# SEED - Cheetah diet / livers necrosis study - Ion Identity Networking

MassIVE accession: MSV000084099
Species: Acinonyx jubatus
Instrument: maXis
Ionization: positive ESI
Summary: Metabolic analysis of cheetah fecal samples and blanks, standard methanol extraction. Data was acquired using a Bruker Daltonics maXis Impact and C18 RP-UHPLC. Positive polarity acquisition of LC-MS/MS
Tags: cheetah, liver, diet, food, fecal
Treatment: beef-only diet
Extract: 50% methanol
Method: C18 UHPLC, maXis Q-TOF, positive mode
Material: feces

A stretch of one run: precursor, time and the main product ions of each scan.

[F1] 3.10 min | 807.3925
strong (>30%): 401.1873 500.2536 290.1355 219.0797 518.2649 419.1989
medium (5-30%): 501.2593 318.1473 402.1923 191.0859 291.1345 183.1134 314.1522 490.2695

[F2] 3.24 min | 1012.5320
strong (>30%): 840.4470 822.4362 841.4478 823.4321
medium (5-30%): 528.2666 727.3659 1012.5264 397.1731 741.3715 642.3105 314.1408 824.4397 728.3636 710.3499

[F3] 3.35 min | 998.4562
strong (>30%): 998.4575
medium (5-30%): 795.3658 204.0856 333.1532 332.1552 314.1453 300.1585 667.3073 699.3093 981.4474 276.1316 479.2247 496.2209 639.3179

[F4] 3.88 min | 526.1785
strong (>30%): 503.1612 485.1529
medium (5-30%): 504.1657 486.1549 387.1847 505.1639 405.1938 423.2056
weak (<5%): 521.1711 487.1598 467.1403 369.1748 406.1994 375.1876

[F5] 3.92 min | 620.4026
strong (>30%): 540.0077 213.1598 477.9905 185.1653 558.0172
medium (5-30%): 475.9951 393.9713 326.2438 455.9882 199.1815 86.0965 415.9744 227.1756 413.9773

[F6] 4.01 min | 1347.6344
strong (>30%): 512.2695 494.2580 476.2481 513.2745
medium (5-30%): 495.2610 1023.5268 477.2506 1024.5291 351.2298 1025.5428 712.2650 496.2610 333.2274 478.2540

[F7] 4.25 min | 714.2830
strong (>30%): 714.2825
medium (5-30%): 552.2335 698.3185
weak (<5%): 536.2662 699.3209 553.2382 573.3088 537.2689 534.2220 411.2541 518.2574 522.2223 551.1964 700.3110

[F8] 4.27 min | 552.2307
strong (>30%): 552.2304
medium (5-30%): 534.2219
weak (<5%): 535.2241 148.0043 536.2700 411.2481 516.2075 518.2522 537.2655 412.2509 517.2229 500.2393 394.2467

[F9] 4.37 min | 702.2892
strong (>30%): 702.2902
medium (5-30%): 696.2737 699.2788 700.2692 520.2700 502.2597 580.2481 697.2692 538.2798 698.2789 522.2258 520.2266 682.2866 537.2234

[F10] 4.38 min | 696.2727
strong (>30%): 696.2730
medium (5-30%): 534.2219 535.2241 518.2543
weak (<5%): 516.2121 536.2264 680.3121 519.2591 500.2455 576.2330 148.0048 462.2650 520.2715 423.0786

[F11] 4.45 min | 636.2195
strong (>30%): 538.2508 520.2429 502.2290
medium (5-30%): 539.2559 526.2585 556.2564 521.2512 504.2747 503.2270 518.2012 540.2536 522.2497 464.2822 542.2491

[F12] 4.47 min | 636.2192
strong (>30%): 538.2502 520.2428
medium (5-30%): 539.2546 502.2318 504.2713 526.2639 521.2460 503.2462 540.2593 554.2380 337.1099 464.2756 486.2664 535.2017

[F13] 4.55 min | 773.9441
strong (>30%): 462.2679 463.2713
medium (5-30%): 480.2783 337.2532 498.2886 464.2698 481.2817 338.2570 319.2426
weak (<5%): 516.2989 499.2902 227.1437 126.0221 208.0642

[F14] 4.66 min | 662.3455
strong (>30%): 462.2681
medium (5-30%): 463.2707 480.2783 337.2534 464.2699 126.0223 208.0647 481.2794
weak (<5%): 355.2648 338.2549 319.2438 213.1649 227.1797 241.1941

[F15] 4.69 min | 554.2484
strong (>30%): 554.2464
medium (5-30%): 536.2351
weak (<5%): 148.0042 86.0968 200.1341 147.1159 173.0948 188.0761 135.1153 464.9278 483.2703 500.2241

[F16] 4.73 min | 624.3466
strong (>30%): 622.0289
medium (5-30%): 540.0059
weak (<5%): 477.9904 558.0183 429.3001 393.2783 475.9947 393.9720 455.9865

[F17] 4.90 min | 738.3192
strong (>30%): 738.3188
medium (5-30%): 576.2690 560.3015
weak (<5%): 577.2711 558.2610 542.2852 561.3065 618.2872 578.2784 579.2825 722.3595 544.2952 562.2969 723.3596

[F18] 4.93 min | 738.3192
strong (>30%): 738.3199
medium (5-30%): 576.2661 577.2717
weak (<5%): 560.3046 561.3065 558.2581 542.2856 578.2671 559.2538 736.2894 735.3495 327.1907 723.3687 236.0596

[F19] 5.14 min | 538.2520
strong (>30%): 538.2493
medium (5-30%): 520.2423 502.2271
weak (<5%): 503.2306 521.2524 162.1144 95.0856 504.2290 501.2970 161.1364

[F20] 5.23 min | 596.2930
strong (>30%): 596.2928
medium (5-30%): 594.2787 578.2838
weak (<5%): 579.2828 397.3118 431.3145 560.2719 576.2880 433.3314 542.2604 432.3285 561.2597 580.2375 173.0954

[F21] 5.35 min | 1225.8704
strong (>30%): 373.2747 355.2653
medium (5-30%): 374.2753 356.2668 817.5842 818.5834 391.2845
weak (<5%): 799.5725 337.2552 800.5662 357.2689 375.2832 819.5845 781.5627

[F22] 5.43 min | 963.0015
strong (>30%): 507.1328
medium (5-30%): 441.3844 508.1446 423.3591 331.0985

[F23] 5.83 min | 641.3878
strong (>30%): 411.3240 429.3342 412.3285
medium (5-30%): 430.3482 602.0255 413.3306 490.2025 251.1784

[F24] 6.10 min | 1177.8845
strong (>30%): 357.2794
medium (5-30%): 358.2825 375.2896 785.5916 786.5952 339.2686
weak (<5%): 376.2931 359.2860 767.5822

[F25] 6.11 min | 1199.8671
strong (>30%): 415.2823
medium (5-30%): 416.2859 807.5733 433.2931 413.2667 808.5762
weak (<5%): 434.2959 414.2700 417.2885 809.5800

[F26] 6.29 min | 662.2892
strong (>30%): 313.1534
medium (5-30%): 455.1853 487.3698 622.0328 314.1630 331.1303 457.2007
weak (<5%): 281.1215 190.0837 271.1201 340.1394 120.0802

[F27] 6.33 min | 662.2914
strong (>30%): 313.1552
medium (5-30%): 314.1582 662.2886 455.1822 457.1946 255.1145 315.1334 341.1478 300.1478 205.0969
weak (<5%): 190.0880 427.1859 383.1598 331.1289

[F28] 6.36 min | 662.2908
strong (>30%): 313.1549
medium (5-30%): 314.1597 662.2910 455.1822 255.1129 457.1968 341.1522 300.1456 315.1370 190.0865 115.0389 427.1881 329.1486 383.1610

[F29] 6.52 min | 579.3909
strong (>30%): 417.3368 381.3159 382.3173
medium (5-30%): 418.3389 257.2292 269.1882 215.1434 399.3282 145.0992 268.1850 227.1296 71.0869 353.2827 123.1224

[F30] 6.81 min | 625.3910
strong (>30%): 622.0287
medium (5-30%): 623.0328 540.0063 625.3911
weak (<5%): 477.9883 558.0207 541.0038 393.9724 455.9849 475.9920 415.9768

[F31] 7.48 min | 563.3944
strong (>30%): 401.3429 383.3329
medium (5-30%): 402.3429 384.3351 177.1281 97.0636 257.1896 403.3513 271.2079 215.1445 365.3226 187.1442
weak (<5%): 95.0829 111.1182

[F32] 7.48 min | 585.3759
strong (>30%): 585.3759
medium (5-30%): 171.1015

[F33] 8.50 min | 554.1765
strong (>30%): 355.0702 223.0636 551.6341 225.0437 285.0085 299.0633 356.0693 550.6317
medium (5-30%): 224.0647 281.0512 357.0665 207.0325 552.6309 286.0145

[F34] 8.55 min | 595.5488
strong (>30%): 595.5488 577.5363
medium (5-30%): 310.3137 578.5375 579.5363 439.3738 343.2670 121.1007
weak (<5%): 593.3481 325.2587 313.2976 247.2406 311.3196 427.1546

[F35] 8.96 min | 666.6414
strong (>30%): 311.2959 312.2939
medium (5-30%): 666.6450 664.6190 309.2833 137.0090 313.3060

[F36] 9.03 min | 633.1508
strong (>30%): 633.1497
medium (5-30%): 357.0682 356.0712 223.0640 225.0601 355.0695
weak (<5%): 287.0079 361.0228 286.0133 266.9973 301.0597 300.0591 311.2920 285.0095

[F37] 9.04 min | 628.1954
strong (>30%): 355.0708 223.0636 299.0626 356.0707 285.0101
medium (5-30%): 225.0423 371.1016 357.0688 281.0502 359.0282 266.9996 286.0132 372.1044 341.0208

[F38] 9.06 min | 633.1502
strong (>30%): 633.1511
medium (5-30%): 357.0683 356.0707 355.0674 299.0620
weak (<5%): 223.0650 287.0100 285.0101 301.0602 286.0110 358.0715 283.2643 225.0420 226.0451

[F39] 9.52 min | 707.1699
strong (>30%): 707.1678
medium (5-30%): 357.0683 355.0679 356.0733
weak (<5%): 361.0261 299.0613 223.0645 431.0863 301.0594 286.0099 281.0496 225.0602 373.1009 372.0995

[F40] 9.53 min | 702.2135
strong (>30%): 355.0707 299.0618 223.0637 356.0717 359.0304
medium (5-30%): 371.1019 429.0899 285.0097 357.0688 281.0529 225.0459 341.0179 360.0302 430.0898

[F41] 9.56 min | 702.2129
strong (>30%): 355.0698 299.0626 356.0698 359.0271 223.0641
medium (5-30%): 371.1008 285.0099 429.0890 281.0543 357.0690 341.0184 225.0432 167.0560 360.0283

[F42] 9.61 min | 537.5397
strong (>30%): 282.2794
medium (5-30%): 283.2839 299.3033 281.2962 184.8915 363.7866 300.3083 381.7963 537.5370 535.4793
weak (<5%): 371.1628

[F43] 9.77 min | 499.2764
strong (>30%): 499.2743
medium (5-30%): 497.3787

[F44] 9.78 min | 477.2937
strong (>30%): 253.0429 309.1054 365.1678
medium (5-30%): 254.0430 147.1177 310.1079 366.1725 271.0552 307.1101 184.8877 327.1158 251.0466
weak (<5%): 363.1674

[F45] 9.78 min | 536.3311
strong (>30%): 365.1693 309.1056 282.2802 253.0431 499.2751
medium (5-30%): 366.1727 421.2285 310.1087 281.2950 283.2828 422.2308 299.3036 254.0452 318.7903

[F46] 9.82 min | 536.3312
strong (>30%): 282.2789
medium (5-30%): 309.1086 365.1671 253.0394 299.3084 283.2810 366.1705 281.2926 363.7914 453.7830
weak (<5%): 80.9466 355.0614 421.2275 91.0568

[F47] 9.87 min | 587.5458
strong (>30%): 587.5492
medium (5-30%): 585.4761 558.0135
weak (<5%): 585.4241 254.9848

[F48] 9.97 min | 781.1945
strong (>30%): 781.1866
medium (5-30%): 355.0723 357.0677 356.0703 299.0633 300.0630 223.0625 358.0698 360.0285 373.1070 359.0345 343.0154
weak (<5%): 447.1157 361.0293

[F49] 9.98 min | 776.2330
strong (>30%): 355.0693 299.0620 359.0291
medium (5-30%): 356.0713 371.1024 223.0638 281.0522 429.0870 285.0100 357.0674 300.0636 341.0184 445.1177 372.1007

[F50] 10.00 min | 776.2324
strong (>30%): 355.0705 299.0624 356.0732 223.0634 371.1012 359.0294
medium (5-30%): 429.0867 285.0101 281.0515 341.0175 357.0677 445.1203 300.0650 430.0921

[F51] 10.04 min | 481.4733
strong (>30%): 282.2808 226.2173
medium (5-30%): 283.2802 243.2422 281.2964 227.2195 254.2494 299.3096 225.2327
weak (<5%): 310.3080 300.3192

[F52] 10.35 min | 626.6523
strong (>30%): 623.0334 624.0376
medium (5-30%): 223.0625 541.0132 559.0239 625.0490 190.9034
weak (<5%): 415.9741 622.0136 540.0126 295.1159 479.0126 393.9669 624.9592

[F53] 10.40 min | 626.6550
strong (>30%): 623.0309 624.0330
medium (5-30%): 541.0060 625.0379 560.0183 559.0262 355.0725 356.0710 416.9762 622.0283 478.9953
weak (<5%): 394.9831 542.0164 477.9947

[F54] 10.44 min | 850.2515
strong (>30%): 355.0701 356.0703 371.1021
medium (5-30%): 223.0643 299.0620 359.0284 429.0888 357.0677 281.0515 341.0169 297.0803 445.1190 372.1023 360.0282

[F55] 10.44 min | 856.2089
strong (>30%): 856.2076
medium (5-30%): 355.0698 357.0685 356.0703 299.0610 358.0676 373.1025 359.0278 223.0628 360.0283 431.0883 361.0219 300.0627 372.0993

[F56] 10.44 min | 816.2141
strong (>30%): 355.0701 299.0620 356.0701
medium (5-30%): 281.0528 239.0963 221.0845 359.0290 415.0385 149.0445 285.0096 167.0558 357.0678 225.0437 301.0584

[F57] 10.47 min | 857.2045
strong (>30%): 855.2053 857.2057
medium (5-30%): 357.0675 190.9028 355.0698 356.0760 359.0686 358.0689 225.0581 431.0871 301.0591
weak (<5%): 224.0686 363.0279 360.0343

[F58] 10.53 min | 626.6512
strong (>30%): 623.0334 624.0333
medium (5-30%): 541.0111 190.9037 625.0410 478.9888 542.0141 559.0206 622.0228 623.9520 477.0026
weak (<5%): 352.9534 355.0664 416.9757

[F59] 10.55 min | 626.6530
strong (>30%): 623.0306 624.0353
medium (5-30%): 541.0111 542.0042 476.9900 478.9958 559.0112 625.0396 393.9774 457.1928 479.9933 416.9884 477.9908 355.0724

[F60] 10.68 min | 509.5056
strong (>30%): 254.2475 282.2807
medium (5-30%): 271.2758 299.3054 281.2957 226.2162 253.2647 283.2798 310.3106 255.2503 509.5006 507.3325 243.2410
weak (<5%): 300.3069

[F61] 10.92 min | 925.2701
strong (>30%): 355.0707 371.1011 429.0875 356.0705 359.0297
medium (5-30%): 299.0627 357.0695 223.0645 445.1201 372.1024 281.0524 430.0910 341.0166 285.0113

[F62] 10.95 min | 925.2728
strong (>30%): 355.0694 371.1020 359.0296 429.0897 356.0715
medium (5-30%): 299.0632 922.0131 372.1041 223.0622 341.0182 281.0529 357.0689 285.0105 445.1188

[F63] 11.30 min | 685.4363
strong (>30%): 685.4363
weak (<5%): 685.3090

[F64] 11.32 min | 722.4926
strong (>30%): 685.4361
medium (5-30%): 686.4386 551.3284 495.2650 607.3904 663.4577 608.3885 552.3340
weak (<5%): 664.4529 496.2738 687.4393

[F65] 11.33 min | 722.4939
strong (>30%): 685.4370
medium (5-30%): 686.4380 551.3289 495.2674 607.3950 663.4534 496.2698 608.3945
weak (<5%): 552.3297 439.2064 664.4581 703.4425

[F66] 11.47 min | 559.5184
strong (>30%): 559.5173
weak (<5%): 557.3922

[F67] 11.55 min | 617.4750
strong (>30%): 559.5181 560.5190
medium (5-30%): 540.0043 615.5874 561.5235 477.9872 558.0192
weak (<5%): 289.9530 475.9933 415.9741 246.9237 455.9940 309.9491 559.4149

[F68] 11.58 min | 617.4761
strong (>30%): 559.5194 560.5212
medium (5-30%): 540.0057 615.5746 393.9764 558.0148
weak (<5%): 477.9900 617.4685 413.9739 475.9950 561.5203 455.9918 184.8876

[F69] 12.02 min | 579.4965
strong (>30%): 579.4964
medium (5-30%): 577.3935
weak (<5%): 284.8197

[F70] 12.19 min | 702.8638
strong (>30%): 226.9519 158.9640
medium (5-30%): 90.9781 362.9271 280.8994 430.9207 282.8918
weak (<5%): 294.9364 296.8639
